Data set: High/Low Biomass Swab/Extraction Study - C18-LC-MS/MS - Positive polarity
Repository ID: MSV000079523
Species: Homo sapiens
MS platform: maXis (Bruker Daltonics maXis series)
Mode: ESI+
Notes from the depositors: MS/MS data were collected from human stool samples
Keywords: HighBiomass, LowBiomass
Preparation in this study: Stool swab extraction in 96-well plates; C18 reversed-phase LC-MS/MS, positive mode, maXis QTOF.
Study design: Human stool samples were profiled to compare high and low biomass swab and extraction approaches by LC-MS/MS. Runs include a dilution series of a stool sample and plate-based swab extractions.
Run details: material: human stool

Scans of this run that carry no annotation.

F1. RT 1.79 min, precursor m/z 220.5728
mz,intensity
105.0341,100
106.0378,43
134.0999,45
160.9140,56
163.0776,42
167.0085,51
187.0792,43
197.0212,82
218.0468,53
219.0671,46

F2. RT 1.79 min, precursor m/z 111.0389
mz,intensity
79.0165,61
83.0485,71
87.0027,50
88.0223,100
96.0112,82
97.0278,85
97.9928,50
98.8844,26
99.0130,50
100.0305,50

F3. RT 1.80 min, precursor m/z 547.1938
mz,intensity
183.2242,49
233.0803,57
261.1108,52
290.0721,35
337.1069,100
338.1071,58
340.1136,40
365.1350,44
366.1354,80
471.0797,36

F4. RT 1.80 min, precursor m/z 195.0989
mz,intensity
105.0359,81
135.0982,67
145.0771,69
153.0455,67
166.0822,81
170.9758,83
174.0551,67
180.0784,74
182.9257,67
195.0993,100

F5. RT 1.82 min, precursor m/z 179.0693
mz,intensity
97.0661,81
98.9734,65
106.0952,54
132.0082,51
137.0353,54
144.0277,74
161.9523,55
164.9874,60
169.9789,58
179.0695,100

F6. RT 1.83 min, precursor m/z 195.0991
mz,intensity
100.0225,96
134.0701,55
138.0659,60
139.0207,62
143.1058,57
167.0753,59
184.0513,76
184.1242,58
185.0696,100
195.1021,92

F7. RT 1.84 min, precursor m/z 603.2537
mz,intensity
151.0743,18
199.0254,17
200.0843,17
262.1599,31
338.0963,20
365.1363,100
375.1681,16
389.0851,29
425.1442,15
444.0976,20

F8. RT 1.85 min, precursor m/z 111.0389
mz,intensity
87.0045,13
88.0219,100
89.0021,27
90.0064,26
97.0249,28
98.0184,23
99.0130,31
100.0265,10

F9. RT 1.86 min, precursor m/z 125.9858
mz,intensity
84.9597,100
85.0077,13
88.0219,31
97.0641,31
97.9357,29
102.0309,42
102.9850,29
107.0887,57
124.0834,34
125.9864,31

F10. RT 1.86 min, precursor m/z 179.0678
mz,intensity
95.9722,87
132.0041,84
134.0999,88
137.0259,100
144.0047,85
157.0548,90
162.0050,91
167.0444,98
168.0507,85
169.0418,95

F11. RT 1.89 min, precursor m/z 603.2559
mz,intensity
243.1110,17
261.1053,34
319.1441,17
365.1349,100
366.1387,55
387.0486,17
444.0977,25
461.1901,17
510.5511,18
523.6939,18

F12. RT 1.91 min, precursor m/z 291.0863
mz,intensity
109.0668,83
147.0439,66
160.9948,75
161.0467,65
161.0806,64
165.0477,100
182.0179,67
232.0913,82
234.0703,63
266.9937,73

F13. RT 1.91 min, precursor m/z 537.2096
mz,intensity
172.0929,9
225.1133,13
256.0443,8
299.0893,10
327.0060,9
337.1049,100
338.1091,12
365.1330,24
416.1111,10
424.2594,8

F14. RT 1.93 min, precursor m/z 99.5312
mz,intensity
79.0218,46
81.0728,35
87.0003,27
96.0093,23
97.0269,100

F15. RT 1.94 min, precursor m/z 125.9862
mz,intensity
81.0728,25
84.9595,100
86.0134,19
97.0356,17
97.0622,33
99.0823,8
107.0826,28
111.9931,28
115.0306,36
117.9662,22

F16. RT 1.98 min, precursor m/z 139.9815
mz,intensity
95.0861,54
96.0930,30
101.0732,35
114.0921,43
116.9645,31
126.9568,31
127.0441,32
134.9855,37
135.1496,38
139.9821,100

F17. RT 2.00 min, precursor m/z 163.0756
mz,intensity
105.0353,21
116.0757,15
121.9005,19
139.9827,37
143.9943,19
144.9789,15
151.0621,19
152.0215,17
159.0356,15
163.0773,100

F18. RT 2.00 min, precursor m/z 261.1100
mz,intensity
143.9955,19
144.0611,13
146.0606,11
150.0570,11
165.0896,11
173.0958,11
214.1484,14
244.1070,12
246.0711,14
261.1130,100

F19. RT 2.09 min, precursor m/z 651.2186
mz,intensity
199.0621,7
218.1854,8
307.1545,13
309.1664,6
336.2967,6
337.1063,100
338.1060,31
339.1649,7
352.0602,8
517.0454,7

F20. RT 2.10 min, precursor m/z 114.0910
mz,intensity
94.0460,17
96.0797,13
100.9434,11
101.1313,9
114.0942,100

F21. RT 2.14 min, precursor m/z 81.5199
mz,intensity
77.1315,9
79.0183,100

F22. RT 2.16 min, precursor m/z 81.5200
mz,intensity
79.0184,100
79.3386,51

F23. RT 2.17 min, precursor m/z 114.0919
mz,intensity
97.0270,24
114.0917,100

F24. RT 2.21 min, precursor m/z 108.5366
mz,intensity
86.9007,16
91.0299,100
97.0269,100
108.5358,84

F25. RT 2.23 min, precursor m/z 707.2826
mz,intensity
215.0514,10
265.0717,10
363.0752,8
365.1340,100
366.1387,27
393.0524,9
397.1295,9
511.1399,10
519.1722,11
599.2740,10

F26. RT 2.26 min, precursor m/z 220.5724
mz,intensity
105.0347,100
140.9850,64
147.0570,82
165.0742,67
178.9932,61
187.0466,80
193.0406,70
202.1595,66
209.0637,64
219.0676,81

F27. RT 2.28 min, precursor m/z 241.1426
mz,intensity
101.0652,37
105.0324,53
163.1208,39
181.0848,58
183.0995,59
197.0445,36
202.0888,36
209.0612,39
215.0396,34
241.1435,100

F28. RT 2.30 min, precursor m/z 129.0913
mz,intensity
83.0859,73
95.0473,45
97.9916,45
111.0838,98
111.8437,35
127.0554,63
129.0931,100

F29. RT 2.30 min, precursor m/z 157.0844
mz,intensity
97.9633,47
111.0755,33
115.0156,32
119.0288,33
121.0240,43
139.0676,36
139.9059,36
141.0912,39
151.0386,43
157.0822,100

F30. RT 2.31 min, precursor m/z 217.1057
mz,intensity
109.0639,29
125.0642,26
132.8733,26
145.0268,30
157.1009,28
195.0430,26
197.0111,28
199.0900,33
200.0981,25
217.1040,100

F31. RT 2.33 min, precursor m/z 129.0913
mz,intensity
83.0890,98
98.0735,81
110.0041,73
111.0084,49
111.0419,95
111.0819,95
117.0050,87
118.0461,100
129.0930,86

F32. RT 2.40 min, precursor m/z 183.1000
mz,intensity
95.0880,51
97.0308,58
97.9680,100
113.9604,63
123.0777,58
136.0780,64
153.0518,78
159.9708,80
181.0891,61
183.0989,88

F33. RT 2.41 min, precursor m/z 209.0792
mz,intensity
121.9729,15
125.9886,23
141.0204,14
149.0614,24
164.0744,13
176.0480,14
179.0420,13
185.0669,14
200.1438,12
209.0788,100

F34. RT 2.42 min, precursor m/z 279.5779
mz,intensity
149.0247,47
151.0760,32
183.0723,32
221.0401,25
258.0492,23
259.0668,50
268.0734,100
272.8052,23
275.8149,23
277.0732,37

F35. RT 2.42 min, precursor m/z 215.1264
mz,intensity
137.0282,13
139.0347,13
139.0773,13
154.1272,13
155.1051,18
172.0537,13
179.1070,20
181.1177,12
196.0974,14
215.1237,100

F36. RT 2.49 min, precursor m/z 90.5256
mz,intensity
79.0181,25
86.9989,10
88.0222,100
88.5259,36

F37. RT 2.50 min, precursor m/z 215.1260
mz,intensity
119.0843,52
127.0749,43
134.9993,35
153.1142,34
155.0788,34
173.1402,32
179.1067,33
197.1283,33
198.1489,32
215.1252,100

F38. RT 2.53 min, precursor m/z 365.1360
mz,intensity
153.0529,10
201.1196,6
247.0826,7
263.1233,10
276.1915,9
290.1112,6
304.6680,6
334.1742,7
342.0965,7
365.1374,100

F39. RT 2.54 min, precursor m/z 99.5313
mz,intensity
81.9361,66
87.8933,68
88.0238,95
88.0555,71
90.0065,100

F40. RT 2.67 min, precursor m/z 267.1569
mz,intensity
140.0916,17
172.1318,25
187.0955,21
231.1342,30
236.1259,25
249.1116,38
249.1497,27
251.1240,21
265.1385,22
267.1573,100

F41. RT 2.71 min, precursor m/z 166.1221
mz,intensity
125.9874,20
139.0371,14
139.1191,14
143.0558,13
144.0023,15
149.0592,14
149.0965,14
149.9693,11
154.0556,12
166.1240,100

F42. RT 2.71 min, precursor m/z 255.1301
mz,intensity
117.0900,38
127.0755,31
163.0766,63
172.0976,54
183.0681,48
194.0807,33
195.0328,37
195.1008,100
196.1014,36
237.1518,45

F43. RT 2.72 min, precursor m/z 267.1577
mz,intensity
157.0873,23
157.1099,30
177.0946,18
185.1300,17
231.1202,24
233.1535,18
237.1188,21
249.1109,57
249.1441,22
267.1571,100

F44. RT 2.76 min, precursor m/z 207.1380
mz,intensity
95.0874,100
120.0811,40
123.0795,70
133.1025,67
135.0526,46
172.1294,46
188.0886,44
189.9785,48
196.0847,44
207.1377,87

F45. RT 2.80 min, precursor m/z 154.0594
mz,intensity
93.0697,8
113.9614,8
121.0465,8
123.0452,8
125.0595,8
127.0349,17
131.9788,8
141.0495,15
152.0560,8
154.0589,100

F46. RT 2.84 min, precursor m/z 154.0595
mz,intensity
95.0852,6
111.0447,7
121.0452,8
122.0504,6
125.0541,7
127.0354,38
128.0366,13
137.0981,9
141.0520,16
154.0590,100

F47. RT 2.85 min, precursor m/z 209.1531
mz,intensity
105.0349,85
119.0865,50
125.0975,48
127.0755,69
133.0997,59
151.1089,100
153.0913,67
165.1279,52
181.0481,80
209.1504,93

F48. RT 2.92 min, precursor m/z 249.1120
mz,intensity
84.9619,16
124.9954,15
159.0777,21
172.0303,19
173.0636,16
204.0762,18
211.1131,16
231.0626,29
231.1362,18
249.1115,100

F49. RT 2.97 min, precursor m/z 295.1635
mz,intensity
87.0434,13
121.0677,18
156.0683,13
158.1191,16
165.1048,13
174.0728,16
209.1156,20
262.0631,13
293.1318,18
295.1660,100

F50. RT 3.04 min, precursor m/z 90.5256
mz,intensity
79.0201,59
85.1948,35
88.0239,100
88.7959,19

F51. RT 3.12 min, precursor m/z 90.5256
mz,intensity
79.0194,87
79.2022,57
79.5175,77
84.0189,42
85.5199,85
87.5004,75
88.0230,100

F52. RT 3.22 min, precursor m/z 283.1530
mz,intensity
99.0455,36
152.1098,19
183.1011,24
245.0677,22
261.0414,21
263.0800,26
264.1641,22
267.1260,19
279.0515,41
283.1512,100

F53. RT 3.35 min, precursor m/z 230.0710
mz,intensity
105.0344,50
145.0174,7
149.0579,21
150.0636,13
160.9903,14
179.0042,12
197.0118,6
207.0516,5
215.0211,5
230.0711,100

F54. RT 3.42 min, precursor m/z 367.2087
mz,intensity
195.0997,35
251.1262,36
282.0763,11
291.1523,8
305.1716,10
309.1633,9
349.1989,14
365.1366,27
365.1938,24
367.2105,100

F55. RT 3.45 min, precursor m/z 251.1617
mz,intensity
91.0565,27
173.1405,31
174.0967,29
192.1001,30
193.0685,30
206.1024,32
211.0555,32
215.0815,29
229.0753,32
251.1607,100

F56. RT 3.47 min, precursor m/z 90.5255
mz,intensity
79.0173,100
79.1332,8
79.5211,31
88.0229,51
88.5245,33

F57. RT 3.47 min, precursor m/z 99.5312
mz,intensity
81.0692,34
82.0316,33
84.9601,29
87.0139,46
88.0239,45
88.0817,7
89.0134,6
96.0113,38
97.0278,100

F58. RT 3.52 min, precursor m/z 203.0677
mz,intensity
81.0676,27
105.0359,33
107.0491,33
139.1116,32
143.9933,36
169.0966,27
169.8420,27
175.0934,60
193.1296,28
203.0656,100

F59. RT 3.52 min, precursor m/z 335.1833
mz,intensity
150.0988,8
170.1084,8
181.0510,41
197.0785,7
247.1676,8
275.0600,7
277.1025,10
305.1027,8
333.1661,9
335.1842,100

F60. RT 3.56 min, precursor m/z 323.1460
mz,intensity
123.0778,17
209.1173,19
219.1673,13
259.0833,14
264.1758,16
304.2137,13
305.1680,17
321.1309,19
321.1749,16
323.1477,100
